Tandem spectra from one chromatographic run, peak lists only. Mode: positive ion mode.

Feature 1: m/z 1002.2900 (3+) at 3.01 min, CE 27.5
221.138, 343; 239.150, 436; 283.176, 650; 307.264, 1925; 309.280, 10000; 310.283, 1594; 327.201, 617; 371.230, 687; 543.110, 363; 815.841, 452; 922.986, 406; 2120.977, 529

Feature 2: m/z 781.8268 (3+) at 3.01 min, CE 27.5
175.098, 310; 177.113, 2502; 181.085, 328; 195.123, 543; 199.097, 433; 221.139, 324; 239.150, 1227; 283.176, 1047; 283.264, 792; 287.151, 740; 307.264, 3752; 308.266, 735; 309.280, 10000; 310.281, 568; 327.202, 769; 331.177, 483; 361.384, 379; 371.229, 488; 419.233, 714; 459.250, 991; 463.257, 442; 515.930, 445; 518.324, 464; 547.799, 372; 1273.336, 430; 1615.129, 440; 1682.091, 505; 2180.690, 512

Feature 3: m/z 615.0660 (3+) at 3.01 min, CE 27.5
133.086, 10000; 143.771, 4077; 248.696, 5044; 295.045, 4978; 354.639, 7256; 500.580, 6162; 574.185, 6753; 1271.837, 7964; 1638.527, 8408

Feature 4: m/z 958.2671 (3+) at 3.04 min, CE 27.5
199.097, 186; 201.112, 151; 221.138, 299; 225.113, 117; 239.150, 346; 243.124, 180; 265.254, 199; 267.180, 125; 283.176, 545; 287.151, 198; 307.265, 1300; 308.268, 362; 309.280, 10000; 310.283, 1523; 327.202, 546; 331.177, 355; 371.229, 453; 375.203, 232; 415.256, 417; 419.230, 258; 455.055, 149; 459.284, 219; 507.285, 410; 551.307, 183; 934.965, 154; 1079.069, 187; 1411.287, 164

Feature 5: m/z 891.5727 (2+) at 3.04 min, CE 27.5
123.117, 475; 131.071, 800; 133.086, 10000; 134.089, 632; 137.060, 627; 155.071, 704; 175.097, 597; 177.113, 2961; 195.123, 423; 199.097, 425; 221.138, 701; 239.150, 862; 243.124, 501; 283.178, 717; 283.264, 2107; 287.149, 634; 307.264, 9380; 308.268, 2285; 309.279, 2554; 310.282, 447; 327.203, 657; 371.231, 745; 375.204, 632; 419.229, 415; 507.285, 533; 950.333, 417; 1264.362, 468; 1469.282, 433

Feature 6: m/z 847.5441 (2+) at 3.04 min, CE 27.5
131.070, 565; 133.086, 9727; 135.117, 450; 137.060, 493; 155.070, 762; 175.097, 457; 177.113, 3196; 195.123, 404; 239.149, 833; 283.177, 801; 283.264, 2856; 284.268, 861; 287.150, 559; 289.254, 425; 307.264, 10000; 309.280, 1758; 310.285, 405; 327.203, 683; 331.173, 405; 375.204, 579; 419.228, 454; 459.281, 410; 463.261, 562; 717.136, 419; 1363.504, 435; 1414.427, 535; 1623.290, 443; 1654.363, 500

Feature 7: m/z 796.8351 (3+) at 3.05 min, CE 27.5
175.097, 337; 177.113, 1782; 195.123, 424; 197.108, 181; 199.097, 294; 219.126, 229; 221.140, 178; 233.087, 151; 239.150, 535; 243.123, 463; 247.243, 260; 265.253, 229; 283.176, 763; 283.264, 836; 287.149, 322; 309.280, 10000; 310.283, 1550; 327.203, 647; 331.176, 387; 371.230, 530; 375.202, 308; 407.442, 244; 415.254, 356; 656.866, 213; 1108.547, 276; 2018.591, 274

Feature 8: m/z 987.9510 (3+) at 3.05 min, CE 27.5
221.139, 430; 228.540, 233; 239.151, 514; 243.124, 326; 260.675, 275; 283.177, 607; 292.171, 252; 294.437, 262; 309.280, 10000; 310.283, 2323; 315.523, 283; 327.203, 540; 389.310, 255; 398.005, 278; 419.231, 344; 619.254, 410; 900.221, 310; 1682.892, 378

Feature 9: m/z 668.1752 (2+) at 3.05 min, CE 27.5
95.086, 3210; 98.866, 1050; 111.532, 1236; 133.086, 10000; 151.423, 1197; 163.205, 1176; 177.113, 2135; 307.265, 2944; 309.280, 3010; 324.098, 1203; 460.490, 1682

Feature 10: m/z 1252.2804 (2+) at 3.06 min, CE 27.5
177.113, 1047; 237.329, 785; 309.280, 10000; 539.801, 863; 921.870, 1210; 1004.169, 1892; 2163.498, 1359

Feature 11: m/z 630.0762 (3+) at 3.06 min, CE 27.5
132.430, 2546; 133.086, 10000; 137.132, 3157; 179.103, 2825; 185.653, 3071; 189.277, 3779; 221.140, 3521; 307.263, 5039; 327.148, 3630; 450.227, 4695; 1131.690, 5439; 1211.316, 5376; 1369.659, 6572; 1450.369, 5596; 1629.586, 6143

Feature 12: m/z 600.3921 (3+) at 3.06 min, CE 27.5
133.086, 10000; 144.554, 477; 147.864, 585; 170.632, 552; 177.113, 4395; 213.222, 676; 237.014, 699; 249.580, 839; 257.249, 1375; 269.950, 759; 301.275, 1743; 583.442, 1571

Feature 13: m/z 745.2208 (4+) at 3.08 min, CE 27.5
204.405, 272; 239.151, 669; 271.270, 316; 283.177, 587; 283.268, 403; 300.779, 408; 309.280, 10000; 309.315, 561; 310.283, 1965; 327.201, 445; 331.178, 481; 336.274, 351; 371.231, 481; 383.454, 419; 814.419, 443; 877.707, 433; 1013.461, 457; 1581.670, 553; 1837.472, 665; 1895.011, 588

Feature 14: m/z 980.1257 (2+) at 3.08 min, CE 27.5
177.112, 5430; 227.903, 2446; 259.592, 2515; 283.177, 2710; 307.265, 9043; 308.267, 4097; 309.280, 10000; 683.807, 3362; 1070.251, 3623

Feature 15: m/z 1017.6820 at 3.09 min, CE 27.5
86.097, 367; 104.107, 2401; 184.074, 10000; 478.332, 413; 496.341, 1621; 504.347, 122; 522.357, 459

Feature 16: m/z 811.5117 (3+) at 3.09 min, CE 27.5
175.097, 346; 177.113, 2021; 178.115, 197; 195.124, 307; 199.096, 275; 225.112, 152; 239.149, 592; 243.123, 314; 265.169, 175; 265.254, 161; 269.140, 184; 283.177, 798; 283.264, 534; 287.151, 318; 309.280, 10000; 310.282, 2035; 313.167, 183; 327.203, 456; 355.235, 154; 371.229, 446; 375.204, 283; 393.059, 154; 415.256, 324; 419.232, 440; 463.258, 234; 1049.538, 213; 1222.905, 182; 1310.832, 185

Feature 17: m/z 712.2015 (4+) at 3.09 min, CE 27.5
239.149, 633; 283.177, 814; 283.263, 529; 307.267, 632; 309.280, 10000; 310.284, 1942; 327.202, 637; 332.219, 524; 587.172, 668; 595.507, 609; 639.371, 578; 684.848, 656; 738.749, 634; 1091.039, 667; 1312.029, 762; 1589.766, 795

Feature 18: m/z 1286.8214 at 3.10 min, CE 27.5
91.949, 1992; 91.956, 883; 104.107, 10000; 184.966, 446; 205.833, 476; 205.855, 507; 286.869, 451; 329.357, 501; 459.251, 6826; 460.250, 914; 509.265, 1702; 518.323, 3936; 519.328, 1044; 568.340, 694; 974.435, 553

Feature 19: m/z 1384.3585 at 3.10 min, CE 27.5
104.107, 2961; 133.086, 4609; 253.805, 1818; 309.280, 10000; 310.283, 1892; 499.300, 1847; 910.423, 2065; 959.552, 1879; 1317.576, 2329

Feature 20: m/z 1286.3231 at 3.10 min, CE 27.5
91.954, 3057; 104.107, 10000; 177.917, 758; 459.248, 5903; 509.263, 1556; 518.323, 4800; 693.502, 1033; 872.746, 1052; 1189.275, 1086

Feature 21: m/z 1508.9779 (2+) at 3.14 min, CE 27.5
313.274, 101; 459.250, 5654; 510.358, 462; 518.324, 10000; 519.330, 161; 1013.658, 1237

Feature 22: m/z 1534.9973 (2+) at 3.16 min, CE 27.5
241.290, 197; 279.874, 157; 373.385, 156; 459.250, 6211; 460.253, 450; 485.266, 2261; 509.268, 551; 510.359, 370; 518.323, 10000; 519.321, 905; 544.339, 3960; 563.223, 197; 568.341, 471; 608.622, 213; 660.817, 213; 670.898, 210; 1013.661, 458; 1039.678, 791; 1389.161, 254; 3060.658, 262

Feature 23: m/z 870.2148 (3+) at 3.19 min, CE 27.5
195.123, 249; 199.097, 209; 221.138, 278; 239.150, 466; 243.123, 251; 247.243, 110; 265.252, 197; 283.176, 563; 287.151, 345; 307.264, 755; 308.267, 188; 309.280, 10000; 310.283, 1899; 310.318, 130; 313.166, 123; 327.201, 517; 331.176, 339; 353.305, 133; 371.227, 456; 375.200, 386; 415.253, 292; 419.229, 198; 459.282, 190; 463.256, 296; 503.315, 118; 507.280, 194

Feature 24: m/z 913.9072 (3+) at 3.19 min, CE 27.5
195.123, 289; 199.097, 299; 219.123, 150; 221.139, 362; 239.149, 478; 243.123, 246; 265.255, 181; 269.138, 160; 283.177, 543; 287.149, 341; 307.264, 754; 308.267, 265; 309.280, 10000; 310.283, 1665; 311.286, 178; 327.201, 526; 331.176, 258; 353.309, 166; 356.070, 150; 371.229, 483; 375.202, 340; 415.257, 329; 419.229, 279; 459.281, 160; 463.259, 196; 507.283, 249; 603.030, 182; 905.293, 168

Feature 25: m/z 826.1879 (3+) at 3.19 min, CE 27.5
175.097, 285; 177.113, 1685; 195.123, 266; 199.096, 301; 221.139, 235; 239.150, 733; 243.124, 367; 247.243, 139; 265.253, 261; 283.176, 573; 283.265, 225; 287.150, 394; 307.264, 1184; 308.268, 309; 309.280, 10000; 310.283, 1696; 327.202, 562; 331.176, 368; 371.228, 428; 375.203, 366; 415.255, 233; 419.230, 352; 459.283, 143; 463.257, 273; 464.263, 135; 503.310, 203; 507.284, 225; 551.302, 141

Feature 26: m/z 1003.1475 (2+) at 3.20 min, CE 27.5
139.211, 296; 145.536, 292; 154.759, 306; 166.443, 295; 177.112, 1333; 190.859, 392; 202.553, 344; 283.173, 407; 309.280, 10000; 310.283, 2203; 339.534, 446; 478.327, 450; 916.686, 563; 1033.463, 518; 1645.223, 685

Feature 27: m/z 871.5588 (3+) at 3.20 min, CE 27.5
195.123, 316; 199.098, 163; 221.138, 257; 239.149, 601; 240.152, 204; 243.124, 217; 269.142, 183; 273.440, 211; 283.176, 894; 283.264, 483; 287.151, 227; 294.010, 168; 309.250, 177; 309.280, 10000; 310.283, 3171; 311.286, 451; 327.202, 828; 371.229, 594; 376.207, 213; 405.099, 185; 415.255, 404; 419.229, 189; 440.468, 197; 459.282, 269; 463.253, 227; 604.899, 220; 898.138, 286; 1630.691, 250

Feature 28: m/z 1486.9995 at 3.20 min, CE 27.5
104.107, 7144; 114.865, 380; 184.074, 6479; 478.330, 1925; 496.342, 10000; 1232.505, 450; 1445.980, 546

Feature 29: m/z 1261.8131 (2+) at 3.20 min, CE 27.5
238.544, 305; 304.372, 399; 459.249, 7134; 460.254, 1153; 466.239, 369; 485.258, 388; 518.323, 10000; 519.327, 1899; 789.700, 513; 839.200, 467; 877.784, 490; 1013.646, 493; 1109.312, 453; 2416.028, 521

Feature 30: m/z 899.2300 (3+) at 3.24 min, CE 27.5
195.123, 165; 201.352, 158; 221.139, 211; 239.149, 541; 243.123, 418; 283.177, 670; 283.264, 226; 287.151, 259; 309.280, 10000; 310.283, 2610; 311.286, 189; 327.202, 641; 371.229, 226; 419.230, 251; 420.232, 235; 463.256, 236; 586.044, 205; 938.404, 247; 1059.531, 243; 1218.333, 261; 2219.442, 277

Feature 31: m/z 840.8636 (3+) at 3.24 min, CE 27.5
175.097, 377; 177.113, 1512; 181.086, 135; 184.074, 157; 195.123, 271; 199.097, 161; 221.138, 237; 239.149, 435; 243.124, 291; 265.254, 169; 283.176, 562; 287.151, 167; 309.280, 10000; 310.283, 1642; 327.203, 491; 331.177, 179; 371.229, 253; 375.203, 229; 395.146, 137; 415.257, 188; 419.229, 195; 459.281, 187; 463.256, 148; 503.313, 119; 507.285, 162; 526.911, 112; 844.016, 124; 2099.970, 158

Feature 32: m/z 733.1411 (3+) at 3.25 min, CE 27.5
155.070, 343; 175.097, 275; 177.113, 1436; 178.116, 107; 213.257, 113; 216.195, 124; 221.139, 453; 239.149, 265; 243.123, 164; 265.253, 145; 272.145, 140; 273.707, 137; 277.636, 129; 283.174, 312; 283.265, 257; 294.307, 150; 309.280, 10000; 310.283, 1261; 327.202, 438; 415.257, 240; 459.283, 321; 507.284, 220; 577.621, 165; 585.637, 169; 591.359, 213; 674.832, 182; 807.557, 205; 1964.375, 191

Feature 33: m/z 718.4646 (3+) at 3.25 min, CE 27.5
153.056, 128; 155.070, 225; 169.655, 126; 175.096, 272; 177.113, 1598; 184.074, 149; 221.139, 375; 239.150, 260; 243.124, 201; 265.252, 327; 283.177, 351; 283.264, 349; 284.269, 156; 287.150, 181; 309.280, 10000; 310.284, 1005; 327.203, 368; 331.178, 190; 371.230, 377; 373.619, 159; 375.206, 178; 415.255, 218; 459.286, 261; 500.950, 153; 503.309, 182; 715.315, 177; 1249.761, 200; 1531.682, 222

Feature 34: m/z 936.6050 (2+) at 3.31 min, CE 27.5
131.070, 434; 133.086, 4316; 137.060, 323; 155.071, 311; 175.097, 321; 177.113, 1477; 195.124, 191; 199.097, 195; 221.139, 135; 239.149, 189; 243.124, 177; 283.176, 228; 287.146, 173; 307.264, 165; 309.279, 10000; 309.332, 177; 310.283, 592; 327.203, 321; 331.177, 237; 357.189, 135; 361.518, 152; 371.231, 244; 375.204, 246; 415.256, 244; 463.256, 207; 507.284, 173; 614.229, 166; 1215.559, 168

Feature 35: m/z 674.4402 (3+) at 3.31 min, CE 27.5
155.070, 372; 170.653, 139; 175.097, 387; 177.113, 1866; 184.074, 2257; 190.849, 137; 195.123, 145; 199.096, 190; 221.139, 342; 231.682, 142; 239.150, 303; 243.122, 224; 261.977, 155; 265.253, 235; 283.176, 413; 283.265, 1052; 287.150, 277; 309.280, 10000; 310.283, 1041; 317.167, 172; 327.202, 342; 371.229, 461; 415.251, 304; 419.233, 234; 459.283, 242; 522.594, 203; 1024.720, 230; 2015.081, 269

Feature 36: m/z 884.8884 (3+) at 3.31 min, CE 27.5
221.139, 238; 239.149, 486; 243.123, 289; 283.176, 378; 287.149, 250; 309.280, 10000; 310.282, 2169; 327.203, 337; 371.229, 362; 383.151, 248; 415.253, 225; 463.255, 549; 503.316, 241; 551.317, 304; 1464.334, 319; 1532.158, 301

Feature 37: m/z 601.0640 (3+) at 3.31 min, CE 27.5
131.256, 2634; 133.086, 9829; 139.679, 2756; 150.578, 3394; 165.173, 3154; 170.999, 3218; 195.126, 3330; 228.168, 3540; 260.942, 4546; 309.280, 10000; 408.990, 4668; 460.601, 4299; 779.166, 5869; 859.110, 6187; 946.911, 5229

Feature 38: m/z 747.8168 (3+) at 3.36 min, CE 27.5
155.070, 220; 175.097, 414; 177.113, 1494; 178.116, 135; 181.086, 124; 199.097, 169; 201.112, 113; 221.139, 291; 239.150, 227; 243.122, 147; 265.253, 109; 283.176, 210; 283.264, 341; 309.251, 137; 309.280, 10000; 309.332, 134; 310.283, 1956; 311.286, 139; 327.203, 328; 353.218, 118; 353.307, 110; 371.230, 264; 415.254, 224; 503.308, 130; 507.286, 163; 591.359, 120; 1155.433, 119; 1837.451, 135

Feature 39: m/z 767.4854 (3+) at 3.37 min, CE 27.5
177.112, 1462; 195.125, 603; 203.329, 380; 205.209, 374; 232.486, 449; 243.042, 409; 243.124, 684; 309.280, 10000; 310.283, 1217; 342.978, 498; 431.292, 515; 1369.993, 722; 1479.178, 651; 1824.518, 739

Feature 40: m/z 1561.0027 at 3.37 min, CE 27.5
116.998, 836; 145.339, 801; 155.880, 786; 188.372, 857; 224.571, 1072; 264.585, 1052; 335.225, 1506; 415.160, 1436; 459.252, 3918; 485.266, 10000; 518.327, 3164; 544.338, 6113; 717.175, 1329

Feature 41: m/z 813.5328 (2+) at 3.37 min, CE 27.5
131.070, 452; 133.086, 3525; 137.060, 401; 177.112, 1663; 283.264, 10000; 283.293, 677; 309.279, 1827; 310.284, 515; 381.721, 493; 460.232, 417; 655.367, 505; 1139.855, 565

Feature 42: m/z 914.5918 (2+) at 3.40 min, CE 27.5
131.071, 394; 133.086, 4111; 134.090, 245; 137.060, 334; 153.055, 112; 155.071, 317; 175.097, 304; 177.113, 1315; 178.116, 107; 195.123, 134; 199.097, 180; 221.139, 220; 239.150, 232; 243.123, 132; 283.175, 293; 283.263, 127; 287.150, 200; 309.280, 10000; 310.283, 2004; 327.203, 338; 331.176, 161; 353.306, 116; 371.230, 136; 375.203, 288; 415.255, 166; 419.228, 228; 463.256, 198; 507.282, 163

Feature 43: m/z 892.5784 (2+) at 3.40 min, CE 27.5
131.071, 479; 133.086, 4861; 134.090, 240; 137.060, 324; 139.076, 115; 155.071, 346; 175.097, 369; 177.113, 1532; 195.123, 159; 199.098, 203; 221.140, 295; 225.112, 116; 239.149, 295; 243.124, 238; 283.176, 398; 283.264, 216; 287.150, 175; 309.280, 10000; 310.283, 2018; 327.202, 262; 331.176, 221; 371.228, 249; 375.204, 220; 415.255, 163; 419.229, 237; 459.283, 115; 463.256, 207; 507.281, 166

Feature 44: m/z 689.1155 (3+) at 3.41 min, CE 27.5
155.070, 311; 175.097, 249; 177.113, 1483; 195.123, 124; 199.097, 139; 221.138, 261; 239.150, 353; 243.124, 114; 247.242, 108; 265.166, 117; 265.253, 154; 283.176, 293; 283.265, 184; 287.151, 127; 309.251, 111; 309.280, 10000; 310.283, 983; 327.203, 304; 371.228, 179; 375.201, 112; 415.258, 268; 459.286, 234; 463.256, 195; 507.289, 116; 1010.275, 107; 1097.485, 110; 1141.702, 134; 1517.052, 111

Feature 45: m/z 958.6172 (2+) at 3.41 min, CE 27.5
133.086, 3264; 137.060, 247; 155.070, 202; 157.086, 130; 175.097, 229; 177.113, 1103; 199.097, 151; 221.139, 246; 239.150, 167; 243.124, 163; 283.176, 299; 287.149, 122; 309.280, 10000; 310.283, 507; 327.203, 208; 331.176, 144; 335.296, 111; 353.307, 205; 371.228, 243; 375.203, 138; 415.258, 191; 419.231, 220; 463.256, 182; 507.281, 108; 1141.763, 100

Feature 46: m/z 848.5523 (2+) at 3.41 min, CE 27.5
117.091, 248; 131.071, 486; 133.086, 6450; 137.060, 372; 155.071, 547; 175.097, 385; 177.113, 2001; 195.123, 284; 199.097, 256; 219.123, 179; 221.138, 300; 239.150, 389; 243.123, 276; 269.140, 139; 283.177, 565; 287.149, 435; 309.280, 10000; 310.284, 413; 327.202, 380; 331.175, 309; 371.230, 238; 375.203, 267; 415.254, 268; 419.227, 368; 459.281, 204; 463.256, 233; 507.283, 225; 551.307, 164

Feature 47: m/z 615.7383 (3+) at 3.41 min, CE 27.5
131.155, 875; 133.086, 5713; 166.994, 1032; 177.113, 1630; 203.891, 1232; 231.669, 1316; 283.264, 2244; 309.281, 10000; 503.310, 1765; 1086.396, 2042

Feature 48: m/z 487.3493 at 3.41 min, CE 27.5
62.060, 1721; 69.070, 124; 81.070, 145; 91.948, 211; 91.954, 373; 121.102, 208; 139.976, 136; 149.940, 115; 155.011, 495; 162.986, 130; 173.021, 129; 216.065, 223; 230.227, 119; 272.297, 336; 315.339, 522; 346.334, 10000; 472.322, 129; 487.350, 159

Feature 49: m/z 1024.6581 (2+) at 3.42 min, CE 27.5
155.071, 201; 175.096, 239; 177.113, 975; 184.075, 959; 204.059, 170; 221.138, 143; 309.251, 121; 309.280, 10000; 310.283, 513; 331.216, 157; 339.288, 209; 353.303, 196; 485.263, 902; 486.270, 666; 496.343, 813; 529.405, 953; 544.342, 610; 545.345, 745; 629.634, 222; 662.279, 208; 776.492, 203; 1204.908, 230

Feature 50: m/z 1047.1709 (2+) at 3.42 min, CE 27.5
144.579, 140; 162.036, 200; 175.097, 198; 177.113, 1085; 184.074, 726; 195.972, 199; 309.280, 10000; 309.315, 523; 310.283, 1538; 327.198, 228; 331.177, 271; 390.785, 234; 459.249, 646; 485.268, 642; 492.309, 814; 518.327, 649; 522.357, 268; 523.361, 385; 524.367, 443; 544.341, 407; 551.382, 668; 1385.040, 336

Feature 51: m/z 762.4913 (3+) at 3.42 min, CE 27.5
175.097, 484; 177.113, 1367; 178.116, 162; 199.096, 186; 203.302, 167; 219.124, 160; 221.139, 537; 283.175, 517; 287.149, 204; 309.280, 10000; 310.283, 1588; 327.200, 222; 371.230, 336; 453.489, 232; 484.493, 214; 721.011, 249; 821.642, 235; 841.206, 260; 915.505, 238; 1452.679, 275; 1677.649, 281

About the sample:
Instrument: Thermo Q Exactive Orbitrap
Study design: Mice on different diets (control, high-fat diet, linoleic acid-enriched diet) were treated with dimethyl fumarate or vehicle in an EAE model of multiple sclerosis. Plasma lipidomics tests how diet changes the response to dimethyl fumarate.
Sample: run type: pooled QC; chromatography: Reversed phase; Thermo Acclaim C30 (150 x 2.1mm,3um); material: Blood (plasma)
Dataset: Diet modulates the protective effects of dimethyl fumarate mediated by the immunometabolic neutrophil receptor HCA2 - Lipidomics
